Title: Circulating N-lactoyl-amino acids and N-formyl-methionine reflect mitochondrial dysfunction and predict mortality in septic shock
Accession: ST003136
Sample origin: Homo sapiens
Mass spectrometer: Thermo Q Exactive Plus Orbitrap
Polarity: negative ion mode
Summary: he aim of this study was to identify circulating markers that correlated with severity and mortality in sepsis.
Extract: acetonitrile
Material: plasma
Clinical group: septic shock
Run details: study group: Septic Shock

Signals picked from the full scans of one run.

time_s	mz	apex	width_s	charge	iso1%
295	320.062	1.3e5	6	-	-
295	150.017	1.2e5	7	-	-
295	295.119	1.2e5	7	-	-
295	176.002	1.0e5	5	-	-
295	279.060	1.0e5	5	-	-
295	164.000	9.1e4	6	-	-
295	199.170	6.7e4	42	-	-
295	362.078	6.4e4	11	-	-
295	208.985	5.0e4	8	-	-
296	158.046	6.4e5	6	-	-
296	223.098	5.9e5	7	1	14
296	357.112	4.3e5	4	-	-
296	179.108	3.2e5	6	-	-
296	334.082	2.2e5	11	-	-
296	88.041	2.1e5	6	-	-
296	189.092	2.0e5	7	-	-
296	181.966	1.6e5	7	-	-
296	471.156	1.2e5	5	-	-
296	229.083	1.1e5	5	-	-
296	629.355	9.8e4	5	-	-
296	285.095	8.3e4	6	-	-
296	302.053	6.5e4	6	-	-
296	288.014	5.1e4	8	-	-
297	338.109	3.8e5	11	-	-
297	255.088	1.6e5	11	-	-
297	188.084	1.1e5	7	-	-
298	293.069	8.4e5	6	-	-
298	102.056	7.1e5	6	-	-
298	158.119	5.9e5	6	-	-
298	202.109	3.3e5	6	-	-
298	262.130	2.3e5	7	-	-
298	292.072	1.9e5	5	-	-
298	123.056	1.2e5	9	-	-
298	409.127	7.1e4	6	-	-
301	193.018	9.4e5	14	-	-
301	287.161	7.9e5	6	-	-
301	366.118	7.0e5	6	-	-
301	106.023	6.7e5	9	-	-
301	230.115	5.1e5	7	-	-
301	213.113	4.9e5	7	-	-
301	225.077	4.0e5	8	-	-
301	247.093	2.8e5	9	-	-
301	332.129	2.7e5	7	-	-
301	107.024	1.9e5	9	-	-
301	78.986	1.5e5	6	-	-
301	344.134	1.4e5	9	-	-
301	105.023	1.3e5	7	-	-
301	390.108	1.3e5	5	-	-
301	116.973	1.2e5	5	-	-
301	232.065	8.0e4	5	-	-
302	160.062	1.1e6	5	-	-
302	261.029	9.7e5	7	-	-
302	349.125	9.1e5	10	-	-
302	245.043	7.1e5	6	-	-
302	142.051	6.0e5	6	-	-
302	245.139	5.3e5	7	-	-
302	133.014	5.0e5	14	-	-
302	102.020	3.8e5	14	-	-
302	355.088	3.3e5	12	-	-
302	355.146	3.2e5	7	-	-
302	209.067	3.1e5	8	-	-
302	264.088	3.0e5	8	-	-
302	340.125	2.9e5	9	-	-
302	326.146	2.5e5	7	-	-
302	413.145	2.5e5	10	-	-
302	343.088	2.3e5	13	-	-
302	247.040	2.0e5	8	-	-
302	331.071	1.9e5	8	-	-
302	108.030	1.5e5	6	-	-
302	245.114	1.3e5	5	-	-
302	375.141	1.2e5	5	-	-
302	213.125	1.2e5	9	-	-
302	357.104	9.1e4	5	-	-
303	242.052	1.1e6	12	-	-
303	192.034	1.1e6	13	-	-
303	310.091	1.0e6	6	-	-
303	203.067	8.6e5	8	-	-
303	296.135	8.6e5	6	-	-
303	79.957	8.4e5	7	-	-
303	366.151	8.3e5	7	-	-
303	291.103	7.5e5	9	-	-
303	243.124	7.3e5	6	-	-
303	241.108	6.3e5	5	-	-
303	372.097	5.0e5	8	1	23
303	215.024	4.6e5	6	-	-
303	202.072	4.3e5	12	-	-
303	248.072	4.2e5	16	-	-
303	390.152	3.9e5	3	-	-
303	292.140	3.8e5	14	-	-
303	411.109	3.5e5	5	-	-
303	125.007	3.3e5	7	-	-
303	421.181	3.1e5	7	-	-
303	442.193	2.8e5	10	-	-
303	283.068	2.1e5	5	-	-
303	306.087	2.1e5	6	-	-
303	280.086	2.1e5	12	-	-
303	367.135	2.0e5	3	-	-
303	214.927	1.9e5	15	-	-
303	161.009	1.9e5	9	-	-
303	125.004	1.7e5	9	-	-
303	201.088	1.6e5	13	-	-
303	305.023	1.5e5	9	-	-
303	298.160	1.1e5	10	-	-
303	332.166	1.0e5	6	-	-
304	179.047	1.1e6	12	-	-
304	351.141	9.2e5	5	-	-
304	370.181	9.2e5	8	-	-
304	160.025	9.1e5	16	-	-
304	415.161	8.3e5	6	-	-
304	171.078	7.4e5	6	-	-
304	219.045	7.0e5	7	-	-
304	222.047	7.0e5	9	-	-
304	132.037	4.3e5	6	-	-
304	365.120	4.2e5	6	-	-
304	185.067	4.2e5	5	-	-
304	241.093	3.7e5	6	-	-
304	205.054	3.4e5	3	-	-
304	236.060	3.1e5	8	-	-
304	375.130	2.9e5	16	-	-
304	357.161	2.7e5	6	-	-
304	156.078	2.3e5	7	-	-
304	119.030	2.0e5	10	-	-
304	142.014	1.5e5	7	-	-
305	131.044	1.0e6	13	-	-
305	201.113	9.3e5	6	-	-
305	99.009	9.3e5	7	-	-
305	179.063	8.7e5	13	-	-
305	275.108	6.6e5	12	-	-
305	99.045	6.1e5	14	-	-
305	130.051	4.8e5	12	-	-
305	113.028	3.8e5	9	-	-
305	113.020	3.7e5	6	-	-
305	264.072	3.4e5	13	-	-
305	353.120	3.3e5	14	-	-
305	185.083	3.2e5	12	-	-
305	277.087	3.0e5	13	-	-
305	110.045	3.0e5	12	-	-
305	401.076	3.0e5	13	-	-
305	407.096	2.6e5	12	-	-
305	278.118	2.3e5	12	-	-
305	71.016	2.2e5	9	-	-
305	237.091	2.2e5	13	-	-
305	73.018	2.1e5	13	-	-
305	159.030	1.8e5	16	-	-
305	255.072	1.7e5	10	-	-
305	165.029	1.7e5	14	-	-
305	228.099	1.6e5	6	-	-
305	328.107	1.2e5	9	-	-
306	191.056	1.1e6	5	-	-
306	133.051	1.0e6	6	-	-
306	394.135	8.2e5	7	-	-
306	272.098	6.4e5	13	-	-
306	318.114	6.4e5	8	-	-
306	217.083	5.8e5	6	-	-
306	374.129	5.1e5	15	-	-
306	313.115	4.4e5	8	-	-
306	401.697	3.9e5	8	-	-
306	283.104	3.8e5	13	-	-
306	311.666	3.7e5	5	-	-
306	378.150	3.4e5	14	-	-
306	101.028	3.3e5	9	-	-
306	179.069	2.6e5	16	-	-
306	84.009	2.5e5	14	-	-
306	126.028	2.4e5	12	-	-
306	401.145	1.9e5	6	-	-
306	352.173	1.9e5	5	-	-
306	113.064	1.7e5	6	-	-
306	176.056	1.5e5	17	-	-
308	179.094	9.9e5	7	-	-
308	259.077	6.7e5	15	-	-
308	145.062	6.1e5	8	-	-
308	162.059	6.0e5	5	-	-
308	317.092	5.3e5	5	-	-
308	162.023	4.9e5	5	-	-
308	324.131	4.8e5	5	-	-
308	249.061	4.0e5	6	-	-
308	547.169	3.8e5	16	-	-
308	86.025	3.4e5	9	-	-
308	244.076	2.8e5	6	-	-
308	127.051	2.0e5	6	-	-
308	133.039	1.7e5	8	-	-
308	293.176	1.7e5	9	-	-
308	341.109	1.5e5	13	-	-
308	184.991	1.4e5	8	-	-
309	317.130	1.0e6	6	-	-
309	348.143	8.0e5	5	-	-
309	134.977	7.9e5	5	-	-
309	329.109	4.8e5	8	-	-
309	171.066	4.7e5	5	-	-
309	179.045	4.2e5	10	-	-
309	178.975	3.8e5	10	-	-
309	190.072	2.4e5	14	-	-
309	153.059	2.2e5	10	-	-
309	552.192	1.7e5	14	-	-
309	335.129	1.6e5	8	-	-
309	371.126	1.2e5	14	-	-
309	118.992	1.1e5	8	-	-
310	88.041	1.0e6	6	-	-
310	182.057	9.7e5	6	1	22
310	411.130	8.9e5	7	1	19
